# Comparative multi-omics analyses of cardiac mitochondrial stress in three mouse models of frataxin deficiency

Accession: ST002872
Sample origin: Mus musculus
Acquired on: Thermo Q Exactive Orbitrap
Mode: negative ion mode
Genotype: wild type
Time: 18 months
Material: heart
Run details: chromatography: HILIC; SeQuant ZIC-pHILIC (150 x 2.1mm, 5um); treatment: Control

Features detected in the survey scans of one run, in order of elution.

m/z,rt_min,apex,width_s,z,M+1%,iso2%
149.010,2.92,4.8e4,50,-,-,-
390.250,2.92,4.6e4,7,-,-,-
211.134,2.92,3.6e4,11,-,-,-
135.895,2.92,2.6e4,13,-,-,-
194.906,2.94,7.1e4,21,-,-,-
136.892,2.94,6.8e4,17,-,-,-
232.065,2.94,2.7e4,11,-,-,-
207.012,2.94,1.9e4,15,-,-,-
204.970,2.97,1.0e5,311,-,-,-
270.942,2.97,4.6e4,144,-,-,-
199.061,2.99,2.1e4,17,-,-,-
181.009,3.01,1.9e5,239,-,-,-
356.103,3.01,9.7e4,27,1,14,-
117.929,3.01,2.6e4,23,-,-,-
122.025,3.03,1.4e5,9,-,-,-
222.937,3.03,5.8e4,300,-,-,-
296.082,3.03,3.2e4,23,-,-,-
332.059,3.03,3.2e4,25,-,-,-
109.001,3.06,5.5e4,53,-,-,-
112.980,3.06,5.1e4,8,-,-,-
112.981,3.10,7.8e4,8,-,-,-
113.017,3.12,5.6e4,16,-,-,-
119.039,3.12,2.5e4,74,-,-,-
141.023,3.12,2.1e4,19,-,-,-
112.981,3.15,1.2e5,8,-,-,-
194.988,3.17,1.6e5,15,-,-,-
112.990,3.17,1.4e5,15,-,-,-
112.991,3.17,5.4e4,15,-,-,-
197.963,3.19,1.6e5,12,-,-,-
172.991,3.19,1.5e5,13,1,14,91
170.944,3.19,6.6e4,12,-,-,-
248.960,3.19,5.4e4,11,-,-,-
101.981,3.19,5.0e4,128,-,-,-
172.941,3.19,2.0e4,8,-,-,-
226.978,3.21,1.3e5,12,-,-,-
152.978,3.21,3.8e4,13,-,-,-
119.030,3.21,2.8e4,12,-,-,-
172.098,3.23,3.0e4,50,-,-,-
103.976,3.23,2.0e4,7,-,-,-
119.039,3.28,2.5e4,59,-,-,-
107.956,3.28,2.1e4,285,-,-,-
116.080,3.28,2.0e4,58,-,-,-
141.022,3.30,2.0e4,15,-,-,-
149.947,3.32,2.9e4,32,-,-,-
181.062,3.39,5.0e4,20,-,-,-
109.001,3.39,5.0e4,13,-,-,-
118.904,3.43,1.4e5,13,-,-,-
116.907,3.43,1.3e5,13,-,-,-
120.901,3.43,4.4e4,13,-,-,-
164.891,3.43,2.3e4,13,-,-,-
162.894,3.45,7.5e4,13,-,-,-
160.897,3.45,7.1e4,13,-,-,-
215.038,3.45,5.7e4,17,-,-,-
209.990,3.45,4.8e4,20,-,-,-
155.017,3.48,2.6e4,17,-,-,-
151.009,3.48,2.5e4,47,-,-,-
119.030,3.48,2.4e4,22,-,-,-
150.043,3.50,3.2e4,74,-,-,-
304.940,3.50,2.7e4,184,-,-,-
277.059,3.52,9.8e4,20,-,-,-
300.182,3.52,2.2e4,53,-,-,-
141.022,3.52,1.9e4,14,-,-,-
279.057,3.54,3.2e4,22,-,-,-
301.104,3.57,6.4e4,22,-,-,-
241.083,3.59,9.8e4,23,-,-,-
304.078,3.59,2.9e4,22,-,-,-
151.009,3.61,2.4e4,38,-,-,-
174.023,3.61,2.2e4,18,-,-,-
149.061,3.68,7.2e4,35,-,-,-
183.926,3.72,7.0e4,10,-,-,-
185.924,3.72,2.3e4,8,-,-,-
220.887,3.72,2.1e4,5,-,-,-
211.072,3.77,2.2e4,19,-,-,-
188.986,3.82,2.0e5,10,-,-,-
175.072,3.82,5.6e4,15,-,-,-
155.002,3.88,2.9e5,8,-,-,-
121.944,3.91,6.7e4,125,-,-,-
248.079,3.95,2.4e4,22,-,-,-
150.044,3.95,2.2e4,16,-,-,-
262.929,3.97,3.1e4,224,-,-,-
119.030,3.97,2.3e4,37,-,-,-
308.100,3.97,2.0e4,20,-,-,-
173.118,4.09,2.0e4,56,-,-,-
149.989,4.11,7.6e4,54,-,-,-
135.045,4.13,1.4e5,29,1,11,-
151.009,4.13,2.5e4,53,-,-,-
150.005,4.13,2.0e4,22,-,-,-
119.947,4.18,2.0e5,123,-,-,-
159.030,4.22,4.9e4,33,-,-,-
224.934,4.29,2.0e4,124,-,-,-
165.055,4.31,4.4e4,20,-,-,-
138.031,4.36,2.6e4,72,-,-,-
105.019,4.47,1.6e5,167,-,-,-
125.900,4.47,1.0e5,9,-,-,-
146.908,4.47,6.7e4,11,-,-,-
169.834,4.47,4.5e4,14,-,-,-
214.833,4.47,3.7e4,7,-,-,-
205.867,4.47,3.6e4,7,-,-,-
212.835,4.47,3.1e4,7,-,-,-
271.046,4.47,2.5e4,285,-,-,-
171.831,4.47,2.2e4,14,-,-,-
158.871,4.47,1.9e4,15,-,-,-
123.902,4.49,2.7e5,12,-,-,-
147.947,4.49,1.2e5,11,-,-,-
203.869,4.49,3.8e4,8,-,-,-
167.837,4.49,3.5e4,12,-,-,-
127.897,4.49,3.4e4,12,-,-,-
148.906,4.49,3.0e4,11,-,-,-
103.957,4.49,2.9e4,9,-,-,-
204.981,4.49,2.8e4,12,-,-,-
238.927,4.49,2.0e4,7,-,-,-
261.134,4.52,7.5e4,26,-,-,-
122.072,4.52,6.4e4,113,-,-,-
149.945,4.52,5.9e4,15,-,-,-
485.178,4.52,2.8e4,16,-,-,-
132.868,4.52,2.4e4,16,-,-,-
263.044,4.54,1.2e5,14,-,-,-
227.067,4.54,1.2e5,15,1,15,-
290.063,4.54,4.9e4,16,-,-,-
179.035,4.54,4.8e4,34,-,-,-
287.088,4.56,6.6e4,14,-,-,-
265.041,4.56,4.4e4,12,-,-,-
141.011,4.56,2.4e4,170,-,-,-
151.009,4.56,2.4e4,47,-,-,-
210.044,4.63,1.2e5,14,-,-,-
183.066,4.65,2.8e5,9,1,11,-
125.900,4.67,3.4e4,9,-,-,-
119.030,4.72,2.5e4,28,-,-,-
151.009,4.72,2.4e4,30,-,-,-
109.001,4.74,5.3e4,26,-,-,-
141.011,4.74,2.4e4,20,-,-,-
192.067,4.79,9.7e4,18,1,10,-
138.988,4.79,2.8e4,95,-,-,-
122.025,4.88,1.3e5,19,-,-,-
237.091,4.90,2.8e4,19,-,-,-
151.008,4.92,2.5e4,30,-,-,-
131.071,4.95,1.4e5,16,-,-,-
114.936,4.95,1.4e5,65,-,-,-
142.996,4.95,2.3e4,150,-,-,-
149.001,4.97,3.4e4,12,-,-,-
119.039,4.97,2.5e4,104,-,-,-
109.000,5.01,5.6e4,30,-,-,-
188.002,5.01,4.5e4,12,-,-,-
119.030,5.01,2.6e4,37,-,-,-
110.001,5.04,3.9e4,169,-,-,-
141.011,5.04,2.8e4,21,-,-,-
158.118,5.06,3.8e4,17,-,-,-
87.045,5.08,1.1e5,26,-,-,-
290.161,5.08,2.7e4,13,-,-,-
124.004,5.10,1.9e5,431,-,-,-
186.150,5.10,2.5e4,13,-,-,-
188.093,5.10,2.4e4,20,-,-,-
152.996,5.12,2.1e4,385,-,-,-
149.946,5.14,3.2e4,46,-,-,-
151.009,5.14,2.1e4,14,-,-,-
134.041,5.17,2.7e4,18,-,-,-
122.033,5.19,4.7e4,34,-,-,-
141.011,5.19,3.3e4,19,-,-,-
490.103,5.19,2.5e4,19,-,-,-
258.984,5.19,2.5e4,78,-,-,-
299.006,5.19,2.2e4,23,-,-,-
137.967,5.19,2.1e4,39,-,-,-
190.054,5.21,7.2e4,14,-,-,-
370.075,5.21,4.2e4,17,-,-,-
125.900,5.21,3.4e4,29,-,-,-
452.077,5.21,3.0e4,17,-,-,-
267.108,5.21,2.1e4,14,-,-,-
408.101,5.23,5.8e4,17,1,37,-
324.048,5.23,5.4e4,15,-,-,-
490.119,5.23,5.2e4,14,-,-,-
540.175,5.23,3.3e4,11,-,-,-
364.067,5.23,2.4e4,10,-,-,-
238.968,5.23,2.2e4,108,-,-,-
238.994,5.23,2.1e4,26,-,-,-
167.021,5.23,2.1e4,41,-,-,-
107.036,5.23,1.9e4,13,-,-,-
223.020,5.25,2.9e5,24,-,-,-
116.972,5.25,2.8e5,184,-,-,-
348.092,5.25,2.3e5,15,1,13,-
246.981,5.25,1.5e5,115,-,-,-
408.114,5.25,1.2e5,14,1,16,-
541.172,5.25,1.2e5,11,1,26,-
430.095,5.25,1.1e5,18,1,17,-
305.023,5.25,1.1e5,23,-,-,-
263.012,5.25,8.6e4,31,-,-,-
198.975,5.25,6.3e4,22,-,-,-
345.015,5.25,5.7e4,28,-,-,-
168.005,5.25,5.5e4,10,-,-,-
262.955,5.25,3.6e4,69,-,-,-
267.086,5.25,3.6e4,14,-,-,-
406.051,5.25,3.2e4,17,-,-,-
280.978,5.25,2.9e4,30,-,-,-
366.014,5.25,2.7e4,13,-,-,-
81.529,5.25,2.5e4,15,-,-,-
637.160,5.25,2.3e4,21,-,-,-
288.072,5.25,2.2e4,15,-,-,-
225.994,5.25,2.1e4,35,-,-,-
178.051,5.27,1.2e5,13,-,-,-
100.961,5.27,6.5e4,89,-,-,-
410.987,5.27,2.8e4,63,-,-,-
